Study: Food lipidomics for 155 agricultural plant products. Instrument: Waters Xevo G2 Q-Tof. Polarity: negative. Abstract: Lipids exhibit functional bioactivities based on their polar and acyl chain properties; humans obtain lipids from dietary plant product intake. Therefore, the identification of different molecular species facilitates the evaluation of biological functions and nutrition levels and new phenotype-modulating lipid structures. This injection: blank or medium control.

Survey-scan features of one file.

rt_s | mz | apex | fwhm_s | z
842 | 102.947 | 2.1e2 | 2 | -
842 | 107.024 | 2.4e2 | 2 | -
843 | 216.874 | 2.6e2 | 2 | -
843 | 124.891 | 2.1e2 | 1 | -
843 | 143.861 | 2.5e2 | 2 | -
843 | 232.765 | 1.6e2 | 2 | -
843 | 261.894 | 1.4e2 | 2 | -
843 | 228.980 | 1.2e2 | 1 | -
843 | 148.059 | 2.5e2 | 1 | -
843 | 221.843 | 3.5e2 | 3 | -
843 | 276.746 | 2.7e2 | 3 | -
843 | 184.951 | 2.6e2 | 2 | -
844 | 195.906 | 5.6e2 | 3 | -
844 | 195.815 | 1.9e2 | 4 | -
844 | 256.949 | 3.3e2 | 3 | -
844 | 255.821 | 2.0e2 | 3 | -
844 | 164.835 | 3.8e2 | 6 | -
845 | 178.975 | 4.3e2 | 1 | -
845 | 174.957 | 3.1e2 | 2 | -
845 | 166.903 | 1.5e2 | 3 | -
845 | 210.953 | 3.8e2 | 2 | -
845 | 295.043 | 1.9e2 | 3 | -
845 | 143.865 | 5.4e2 | 1 | -
845 | 144.051 | 1.6e2 | 1 | -
846 | 276.740 | 2.6e2 | 3 | -
846 | 124.052 | 2.4e2 | 2 | -
846 | 243.895 | 1.9e2 | 2 | -
846 | 130.042 | 1.7e2 | 2 | -
846 | 143.861 | 2.7e2 | 3 | -
847 | 178.976 | 3.1e2 | 4 | -
847 | 119.024 | 2.6e2 | 4 | -
847 | 142.884 | 2.4e2 | 1 | -
847 | 146.877 | 1.3e2 | 2 | -
847 | 221.842 | 2.4e2 | 2 | -
847 | 195.812 | 2.9e2 | 2 | -
847 | 261.890 | 1.8e2 | 3 | -
847 | 141.019 | 1.8e2 | 3 | -
847 | 136.862 | 2.6e2 | 5 | -
847 | 146.938 | 2.5e2 | 1 | -
847 | 195.908 | 2.2e2 | 3 | -
847 | 191.857 | 1.8e2 | 4 | -
848 | 197.804 | 4.2e2 | 2 | -
848 | 121.038 | 3.6e2 | 2 | -
848 | 219.847 | 3.8e2 | 2 | -
848 | 107.024 | 3.4e2 | 2 | -
848 | 341.043 | 3.0e2 | 2 | -
848 | 170.885 | 3.8e2 | 2 | -
849 | 122.893 | 3.9e2 | 1 | -
849 | 255.819 | 3.4e2 | 2 | -
849 | 142.883 | 3.4e2 | 2 | -
849 | 206.977 | 2.2e2 | 3 | -
849 | 191.021 | 1.5e2 | 3 | -
850 | 322.716 | 3.5e2 | 4 | -
850 | 178.980 | 3.2e2 | 6 | -
850 | 324.710 | 3.9e2 | 5 | -
850 | 134.039 | 2.6e2 | 3 | -
850 | 160.844 | 4.8e2 | 2 | -
850 | 255.815 | 2.1e2 | 1 | -
850 | 214.883 | 4.5e2 | 3 | -
850 | 136.865 | 4.4e2 | 2 | -
850 | 143.863 | 3.8e2 | 1 | -
851 | 142.879 | 5.1e2 | 2 | -
851 | 106.043 | 3.8e2 | 1 | -
851 | 166.907 | 3.2e2 | 3 | -
851 | 303.941 | 1.6e2 | 3 | -
852 | 121.041 | 3.8e2 | 3 | -
852 | 195.811 | 2.6e2 | 2 | -
852 | 205.933 | 1.8e2 | 3 | -
852 | 182.838 | 1.8e2 | 2 | -
852 | 133.042 | 1.5e2 | 6 | -
852 | 320.713 | 3.6e2 | 3 | -
853 | 340.838 | 4.0e2 | 2 | -
853 | 320.719 | 3.4e2 | 2 | -
853 | 194.904 | 1.9e2 | 2 | -
853 | 184.919 | 2.2e2 | 1 | -
854 | 195.809 | 2.1e2 | 2 | -
854 | 119.028 | 1.5e2 | 3 | -
854 | 219.848 | 4.4e2 | 1 | -
854 | 341.053 | 2.8e2 | 2 | -
854 | 232.765 | 2.5e2 | 2 | -
854 | 116.027 | 1.9e2 | 1 | -
855 | 276.741 | 2.3e2 | 2 | -
855 | 136.050 | 1.6e2 | 3 | -
855 | 228.978 | 1.5e2 | 1 | -
855 | 256.950 | 3.2e2 | 3 | -
855 | 221.843 | 2.6e2 | 3 | -
855 | 278.741 | 1.6e2 | 2 | -
855 | 146.937 | 3.5e2 | 1 | -
856 | 252.999 | 1.9e2 | 2 | -
856 | 195.812 | 2.2e2 | 4 | -
856 | 124.051 | 1.6e2 | 2 | -
856 | 144.876 | 1.2e2 | 2 | -
856 | 182.921 | 5.5e2 | 8 | -
857 | 164.830 | 5.4e2 | 2 | -
857 | 122.893 | 4.2e2 | 2 | -
857 | 299.001 | 2.7e2 | 2 | -
857 | 148.056 | 2.4e2 | 5 | -
857 | 122.896 | 4.1e2 | 2 | -
857 | 214.879 | 4.0e2 | 2 | -
857 | 102.952 | 2.5e2 | 4 | -
857 | 243.905 | 1.7e2 | 4 | -
857 | 241.897 | 1.6e2 | 2 | -
857 | 123.057 | 1.6e2 | 2 | -
857 | 119.028 | 1.3e2 | 3 | -
858 | 252.992 | 4.5e2 | 2 | -
858 | 146.940 | 2.6e2 | 1 | -
858 | 203.945 | 1.3e2 | 1 | -
858 | 143.859 | 2.9e2 | 2 | -
858 | 182.960 | 1.4e2 | 2 | -
858 | 162.840 | 4.0e2 | 1 | -
858 | 278.739 | 3.2e2 | 2 | -
858 | 178.984 | 3.0e2 | 3 | -
859 | 214.885 | 4.3e2 | 3 | -
859 | 303.939 | 1.2e2 | 2 | -
859 | 256.957 | 4.2e2 | 2 | -
859 | 116.026 | 1.3e2 | 2 | -
859 | 221.845 | 2.0e2 | 2 | -
860 | 107.026 | 2.8e2 | 2 | -
860 | 195.814 | 2.3e2 | 3 | -
860 | 146.877 | 1.8e2 | 3 | -
860 | 232.761 | 1.6e2 | 2 | -
860 | 162.836 | 5.3e2 | 2 | -
860 | 214.878 | 3.6e2 | 1 | -
860 | 223.800 | 2.1e2 | 2 | -
860 | 106.043 | 2.9e2 | 2 | -
860 | 144.880 | 2.1e2 | 3 | -
860 | 184.952 | 1.5e2 | 2 | -
861 | 170.883 | 2.9e2 | 3 | -
861 | 123.060 | 2.6e2 | 1 | -
861 | 197.810 | 3.0e2 | 2 | -
861 | 320.718 | 4.6e2 | 5 | -
861 | 178.976 | 4.4e2 | 2 | -
861 | 276.740 | 2.9e2 | 2 | -
861 | 174.955 | 1.4e2 | 2 | -
862 | 322.716 | 4.0e2 | 1 | -
862 | 278.742 | 2.2e2 | 3 | -
862 | 107.023 | 3.3e2 | 3 | -
862 | 214.880 | 4.4e2 | 5 | -
862 | 256.961 | 3.6e2 | 2 | -
862 | 137.010 | 1.5e2 | 2 | -
862 | 324.721 | 2.5e2 | 1 | -
862 | 122.892 | 2.0e2 | 1 | -
863 | 142.883 | 3.4e2 | 5 | -
863 | 123.056 | 2.3e2 | 1 | -
863 | 148.049 | 2.2e2 | 2 | -
863 | 199.804 | 1.9e2 | 3 | -
863 | 278.737 | 1.3e2 | 2 | -
863 | 341.043 | 2.3e2 | 2 | -
863 | 169.886 | 1.2e2 | 3 | -
863 | 143.867 | 4.1e2 | 4 | -
863 | 341.051 | 3.2e2 | 2 | -
863 | 313.050 | 2.1e2 | 2 | -
864 | 320.712 | 4.2e2 | 2 | -
864 | 210.951 | 5.6e2 | 5 | -
864 | 144.882 | 4.5e2 | 3 | -
864 | 178.977 | 4.1e2 | 1 | -
865 | 206.970 | 4.0e2 | 3 | -
865 | 221.847 | 2.8e2 | 3 | -
865 | 322.711 | 4.1e2 | 4 | -
865 | 121.043 | 2.0e2 | 4 | -
865 | 195.815 | 1.8e2 | 4 | -
866 | 195.900 | 5.4e2 | 2 | -
866 | 136.052 | 1.9e2 | 1 | -
866 | 278.739 | 3.4e2 | 1 | -
866 | 162.837 | 4.6e2 | 2 | -
866 | 142.882 | 3.0e2 | 1 | -
867 | 276.748 | 3.4e2 | 2 | -
867 | 168.905 | 2.1e2 | 4 | -
867 | 430.628 | 1.8e2 | 2 | -
867 | 122.041 | 2.0e2 | 2 | -
867 | 315.053 | 1.5e2 | 3 | -
867 | 163.910 | 2.1e2 | 2 | -
867 | 298.999 | 1.8e2 | 4 | -
867 | 145.051 | 1.6e2 | 2 | -
868 | 320.718 | 3.9e2 | 1 | -
868 | 164.838 | 2.2e2 | 2 | -
868 | 174.960 | 2.2e2 | 2 | -
869 | 170.883 | 2.2e2 | 1 | -
